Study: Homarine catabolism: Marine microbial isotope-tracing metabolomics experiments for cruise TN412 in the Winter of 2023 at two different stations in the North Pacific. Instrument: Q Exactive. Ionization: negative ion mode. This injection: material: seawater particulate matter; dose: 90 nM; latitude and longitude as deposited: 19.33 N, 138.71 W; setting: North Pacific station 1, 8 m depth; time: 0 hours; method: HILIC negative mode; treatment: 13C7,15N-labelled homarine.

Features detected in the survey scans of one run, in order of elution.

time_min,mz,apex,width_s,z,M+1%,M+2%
11.91,134.894,4.0e4,20,-,-,-
11.91,168.024,3.7e4,12,-,-,-
11.93,159.066,3.4e4,16,-,-,-
11.94,283.630,3.6e4,39,-,-,-
11.94,272.019,2.9e4,10,-,-,-
11.96,61.017,7.6e4,8,-,-,-
11.96,82.960,4.6e4,10,-,-,-
11.96,294.904,3.3e4,15,-,-,-
11.98,157.011,4.0e4,14,-,-,-
11.98,87.019,3.6e4,7,-,-,-
11.99,214.080,1.4e5,65,-,-,-
11.99,199.170,2.9e4,7,-,-,-
12.01,91.021,1.7e5,52,-,-,-
12.01,214.082,1.3e5,18,-,-,-
12.01,106.040,1.2e5,6,-,-,-
12.01,237.124,1.1e5,123,-,-,-
12.01,284.268,4.1e4,16,-,-,-
12.01,140.965,4.1e4,9,-,-,-
12.02,74.024,3.3e4,6,-,-,-
12.04,83.024,1.5e5,4,-,-,-
12.04,109.040,1.2e5,5,-,-,-
12.04,128.034,8.4e4,10,-,-,-
12.04,107.035,8.1e4,8,-,-,-
12.04,91.029,7.8e4,12,-,-,-
12.04,65.013,6.2e4,30,-,-,-
12.04,114.019,2.9e4,9,-,-,-
12.04,226.933,2.6e4,6,-,-,-
12.06,395.019,4.4e4,12,-,-,-
12.06,145.050,3.8e4,24,-,-,-
12.07,61.002,1.9e5,8,-,-,-
12.07,93.033,1.7e5,112,-,-,-
12.07,207.036,1.0e5,12,-,-,-
12.07,311.037,8.5e4,13,-,-,-
12.07,61.027,7.7e4,26,-,-,-
12.07,535.152,5.7e4,8,-,-,-
12.09,557.134,6.9e4,6,-,-,-
12.09,201.019,4.9e4,9,-,-,-
12.09,228.070,3.5e4,9,-,-,-
12.09,212.876,3.2e4,22,-,-,-
12.10,195.051,9.4e4,14,-,-,-
12.10,329.047,6.6e4,10,-,-,-
12.10,273.008,4.8e4,14,-,-,-
12.10,211.278,3.7e4,10,-,-,-
12.10,148.112,3.3e4,21,-,-,-
12.10,146.058,3.0e4,8,-,-,-
12.10,191.056,2.7e4,7,-,-,-
12.12,127.050,1.0e5,12,-,-,-
12.12,331.115,6.8e4,11,-,-,-
12.12,345.012,4.9e4,15,-,-,-
12.13,226.931,2.7e4,7,-,-,-
12.15,337.906,1.0e5,11,-,-,-
12.15,61.017,6.9e4,4,-,-,-
12.15,319.028,4.1e4,8,-,-,-
12.15,99.044,3.4e4,31,-,-,-
12.15,351.029,2.6e4,7,-,-,-
12.18,86.024,4.3e4,23,-,-,-
12.18,175.061,3.2e4,6,-,-,-
12.18,143.071,3.2e4,21,-,-,-
12.21,341.109,1.4e5,12,-,-,-
12.21,173.045,8.5e4,21,-,-,-
12.21,131.045,6.7e4,13,-,-,-
12.23,199.170,4.3e4,71,-,-,-
12.24,87.019,2.0e4,8,-,-,-
12.26,78.966,3.8e4,28,-,-,-
12.26,363.091,3.7e4,6,-,-,-
12.27,123.764,3.1e4,31,-,-,-
12.29,219.051,8.8e4,10,-,-,-
12.30,106.040,1.0e5,13,-,-,-
12.30,346.056,8.9e4,14,-,-,-
12.30,61.002,8.9e4,6,-,-,-
12.30,312.012,4.4e4,22,-,-,-
12.30,167.057,3.9e4,31,-,-,-
12.30,114.933,3.2e4,7,-,-,-
12.30,91.029,2.5e4,12,-,-,-
12.32,234.932,6.6e4,12,-,-,-
12.32,114.935,2.9e4,14,-,-,-
12.34,96.984,3.1e4,30,-,-,-
12.35,235.121,4.9e4,127,-,-,-
12.35,115.920,3.5e4,9,-,-,-
12.37,283.630,3.4e4,13,-,-,-
12.37,228.070,2.6e4,8,-,-,-
12.37,293.177,2.2e4,7,-,-,-
12.38,272.019,5.4e4,26,-,-,-
12.38,284.268,4.6e4,34,-,-,-
12.38,168.049,4.5e4,27,-,-,-
12.38,339.904,3.6e4,13,-,-,-
12.40,188.939,1.8e5,34,-,-,-
12.41,93.017,2.8e4,12,-,-,-
12.43,328.880,7.6e4,31,-,-,-
12.43,137.940,7.3e4,50,-,-,-
12.43,204.913,6.0e4,14,-,-,-
12.43,168.027,4.5e4,7,-,-,-
12.43,196.935,4.1e4,25,-,-,-
12.44,157.086,3.1e4,9,-,-,-
12.46,61.027,4.5e4,7,-,-,-
12.46,144.975,4.2e4,34,-,-,-
12.46,61.010,3.3e4,7,-,-,-
12.46,239.140,2.7e4,7,-,-,-
12.48,235.953,3.6e4,16,-,-,-
12.49,122.967,2.3e5,34,-,-,-
12.49,140.965,7.9e4,16,-,-,-
12.49,61.017,5.5e4,8,-,-,-
12.49,175.061,4.2e4,14,-,-,-
12.49,151.039,3.3e4,14,-,-,-
12.51,180.958,6.6e4,28,-,-,-
12.51,138.941,2.6e4,16,-,-,-
12.51,78.958,2.4e4,7,-,-,-
12.52,146.024,4.2e4,15,-,-,-
12.52,190.918,3.0e4,7,-,-,-
12.54,74.024,5.1e4,21,-,-,-
12.54,283.630,3.6e4,7,-,-,-
12.54,61.037,3.3e4,8,-,-,-
12.55,222.915,1.9e5,30,-,-,-
12.55,228.932,1.8e5,31,-,-,-
12.55,188.056,6.0e4,10,-,-,-
12.55,246.930,5.4e4,26,-,-,-
12.55,334.897,4.0e4,23,-,-,-
12.55,256.891,3.9e4,31,-,-,-
12.55,339.904,3.7e4,14,-,-,-
12.55,114.934,3.4e4,16,-,-,-
12.55,322.863,2.3e4,8,-,-,-
12.57,104.034,1.5e5,11,-,-,-
12.57,262.908,1.2e5,30,-,-,-
12.57,294.904,7.6e4,22,-,-,-
12.57,157.011,3.3e4,19,-,-,-
12.57,170.028,2.0e4,4,-,-,-
12.58,109.040,8.0e4,8,-,-,-
12.58,145.050,5.3e4,22,-,-,-
12.58,250.948,3.4e4,20,-,-,-
12.58,93.017,2.4e4,4,-,-,-
12.60,394.851,3.8e4,21,-,-,-
12.62,244.906,3.5e4,31,-,-,-
12.62,239.140,2.7e4,12,-,-,-
12.65,174.889,5.3e4,6,-,-,-
12.66,61.036,9.6e4,7,-,-,-
12.66,61.027,7.6e4,15,-,-,-
12.66,214.048,4.9e4,10,-,-,-
12.66,379.116,3.0e4,11,-,-,-
12.68,273.992,1.4e5,17,-,-,-
12.68,373.940,3.0e4,15,-,-,-
12.69,307.968,7.0e4,15,-,-,-
12.69,61.017,5.8e4,20,-,-,-
12.69,148.112,3.5e4,5,-,-,-
12.69,99.019,2.4e4,9,-,-,-
12.71,208.020,2.4e5,15,-,-,-
12.71,313.985,6.0e4,17,-,-,-
12.71,211.278,3.6e4,23,-,-,-
12.72,241.996,8.2e4,16,-,-,-
12.72,186.025,6.1e4,13,-,-,-
12.72,320.011,3.8e4,6,-,-,-
12.72,291.991,2.7e4,5,-,-,-
12.74,151.062,9.2e4,11,-,-,-
12.74,231.023,8.0e4,9,-,-,-
12.74,226.018,3.9e4,14,-,-,-
12.74,226.931,2.9e4,6,-,-,-
12.74,123.762,2.1e4,9,-,-,-
12.76,214.082,1.3e5,13,-,-,-
12.76,147.042,1.2e5,9,-,-,-
12.76,184.001,6.0e4,11,-,-,-
12.76,357.134,4.0e4,7,-,-,-
12.76,283.629,3.6e4,21,-,-,-
12.77,359.045,1.4e5,9,-,-,-
12.77,202.003,1.4e5,14,-,-,-
12.77,353.028,9.0e4,8,-,-,-
12.77,331.046,7.2e4,9,-,-,-
12.77,337.052,4.0e4,8,-,-,-
12.79,181.014,7.7e4,12,-,-,-
12.79,151.039,3.5e4,32,-,-,-
12.79,137.024,3.2e4,8,-,-,-
12.80,152.059,7.4e4,8,-,-,-
12.80,393.021,4.7e4,8,-,-,-
12.82,194.997,8.5e4,7,-,-,-
12.82,228.070,3.0e4,10,-,-,-
12.82,103.039,2.0e4,13,-,-,-
12.83,61.027,7.0e4,4,-,-,-
12.83,131.082,4.5e4,9,-,-,-
12.83,235.953,3.9e4,8,-,-,-
12.83,150.937,3.3e4,28,-,-,-
12.85,256.236,5.1e4,27,-,-,-
12.85,174.088,4.2e4,7,-,-,-
12.85,339.904,4.2e4,26,-,-,-
12.86,131.034,1.4e5,12,-,-,-
12.86,134.894,2.9e4,13,-,-,-
12.86,129.018,2.3e4,9,-,-,-
12.86,175.061,2.0e4,7,-,-,-
12.88,211.278,4.1e4,10,-,-,-
12.88,212.876,3.8e4,25,-,-,-
12.88,318.058,3.8e4,8,-,-,-
12.90,65.013,9.1e4,25,-,-,-
12.90,92.024,4.5e4,7,-,-,-
12.90,239.140,3.0e4,7,-,-,-
12.90,134.046,3.0e4,8,-,-,-
12.90,191.056,1.9e4,7,-,-,-
12.91,61.011,3.8e4,13,-,-,-
12.93,339.037,3.5e4,8,-,-,-
12.94,214.081,1.1e5,7,-,-,-
12.94,61.005,5.8e4,6,-,-,-
12.96,112.998,3.2e4,12,-,-,-
12.96,293.176,3.0e4,7,-,-,-
12.97,74.024,4.1e4,15,-,-,-
